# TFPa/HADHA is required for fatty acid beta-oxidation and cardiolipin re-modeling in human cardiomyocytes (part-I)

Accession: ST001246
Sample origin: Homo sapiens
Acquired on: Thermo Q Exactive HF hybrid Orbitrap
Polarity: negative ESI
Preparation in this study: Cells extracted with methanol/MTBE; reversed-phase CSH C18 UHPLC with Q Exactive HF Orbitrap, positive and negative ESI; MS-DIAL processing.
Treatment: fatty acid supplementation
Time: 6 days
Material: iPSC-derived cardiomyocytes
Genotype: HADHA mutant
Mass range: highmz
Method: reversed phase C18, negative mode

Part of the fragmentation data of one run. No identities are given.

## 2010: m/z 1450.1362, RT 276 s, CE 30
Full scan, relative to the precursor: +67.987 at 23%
mz[78.9578] = 25 / mz[96.9363] = 5 / mz[110.9221] = 5 / mz[168.0427] = 31 / mz[219.0224] = 5 / mz[304.2509] = 25 / mz[411.9748] = 5 / mz[687.5460] = 100 / mz[691.5501] = 7 / mz[893.0685] = 5

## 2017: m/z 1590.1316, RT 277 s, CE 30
mz[70.3823] = 13 / mz[77.1075] = 14 / mz[96.5676] = 14 / mz[200.1428] = 15 / mz[245.7173] = 18 / mz[283.2638] = 22 / mz[304.2370] = 60 / mz[305.2515] = 17 / mz[854.3108] = 15 / mz[887.5565] = 100 / mz[1029.9736] = 16 / mz[1070.0005] = 16

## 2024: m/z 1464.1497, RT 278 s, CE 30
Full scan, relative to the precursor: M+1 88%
mz[78.9577] = 29 / mz[168.0423] = 30 / mz[304.2573] = 3 / mz[687.5450] = 100

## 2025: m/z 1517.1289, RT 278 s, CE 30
mz[78.9581] = 29 / mz[83.3183] = 21 / mz[102.1044] = 21 / mz[148.2107] = 23 / mz[149.3315] = 23 / mz[248.2648] = 25 / mz[304.2529] = 100 / mz[313.8014] = 23 / mz[366.2338] = 24 / mz[687.5433] = 87 / mz[688.5485] = 47 / mz[711.2963] = 32

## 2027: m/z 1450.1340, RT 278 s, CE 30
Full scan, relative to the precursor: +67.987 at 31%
mz[78.9578] = 25 / mz[168.0425] = 39 / mz[194.9304] = 4 / mz[304.2422] = 22 / mz[457.5316] = 4 / mz[600.2108] = 4 / mz[687.5456] = 100 / mz[699.1611] = 4 / mz[866.7981] = 4

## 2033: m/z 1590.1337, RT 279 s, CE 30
mz[88.1081] = 24 / mz[91.3225] = 23 / mz[92.2376] = 22 / mz[123.7657] = 26 / mz[146.9938] = 24 / mz[153.1613] = 24 / mz[186.6174] = 25 / mz[188.1168] = 29 / mz[217.0370] = 23 / mz[230.1281] = 30 / mz[241.0126] = 40 / mz[283.2632] = 57 / mz[304.2303] = 100 / mz[305.2502] = 33 / mz[457.3544] = 30 / mz[552.5552] = 26 / mz[887.5602] = 53 / mz[888.5654] = 49

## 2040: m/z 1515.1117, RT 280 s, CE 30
mz[78.9578] = 26 / mz[152.9947] = 50 / mz[279.4745] = 12 / mz[283.2644] = 100 / mz[304.2444] = 59 / mz[305.2501] = 24 / mz[419.2581] = 21 / mz[725.5117] = 45 / mz[812.5451] = 19 / mz[1478.1357] = 14

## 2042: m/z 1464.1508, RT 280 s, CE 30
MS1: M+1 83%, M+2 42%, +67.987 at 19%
mz[78.9578] = 13 / mz[141.1026] = 6 / mz[161.9526] = 6 / mz[168.0423] = 25 / mz[234.1777] = 6 / mz[284.7098] = 7 / mz[304.2524] = 28 / mz[687.5464] = 100 / mz[712.3094] = 7 / mz[1010.9677] = 6 / mz[1186.9069] = 6

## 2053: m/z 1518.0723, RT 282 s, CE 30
mz[76.0360] = 15 / mz[78.9577] = 22 / mz[90.4681] = 21 / mz[90.9817] = 16 / mz[98.8493] = 17 / mz[112.2800] = 15 / mz[119.8883] = 15 / mz[130.0638] = 15 / mz[146.4727] = 15 / mz[152.9945] = 28 / mz[171.7453] = 18 / mz[283.2638] = 100 / mz[291.3076] = 17 / mz[304.2596] = 70 / mz[305.2505] = 31 / mz[419.2558] = 24 / mz[725.5154] = 20 / mz[812.5502] = 49

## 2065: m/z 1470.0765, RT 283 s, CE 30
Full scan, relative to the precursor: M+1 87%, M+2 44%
mz[89.8671] = 11 / mz[137.0522] = 14 / mz[227.2022] = 81 / mz[255.2329] = 100 / mz[304.2229] = 28 / mz[304.2634] = 40 / mz[307.0418] = 16 / mz[326.0936] = 13 / mz[473.9520] = 15 / mz[493.1956] = 13 / mz[665.9851] = 14 / mz[690.5029] = 73 / mz[713.0090] = 23

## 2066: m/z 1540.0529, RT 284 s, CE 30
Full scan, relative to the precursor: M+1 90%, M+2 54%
mz[78.9576] = 23 / mz[79.4282] = 20 / mz[101.0924] = 16 / mz[134.1323] = 17 / mz[152.9951] = 44 / mz[195.8419] = 17 / mz[281.7517] = 18 / mz[283.2641] = 100 / mz[304.2529] = 87 / mz[711.2008] = 22 / mz[834.5179] = 31 / mz[913.6430] = 19

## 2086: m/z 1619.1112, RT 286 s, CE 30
mz[78.9579] = 15 / mz[164.5678] = 12 / mz[188.1739] = 13 / mz[235.9005] = 14 / mz[241.0134] = 21 / mz[283.2657] = 52 / mz[304.2523] = 66 / mz[305.2490] = 21 / mz[312.9651] = 12 / mz[676.7585] = 15 / mz[711.3868] = 15 / mz[887.5699] = 100 / mz[905.1657] = 13 / mz[1393.4387] = 15
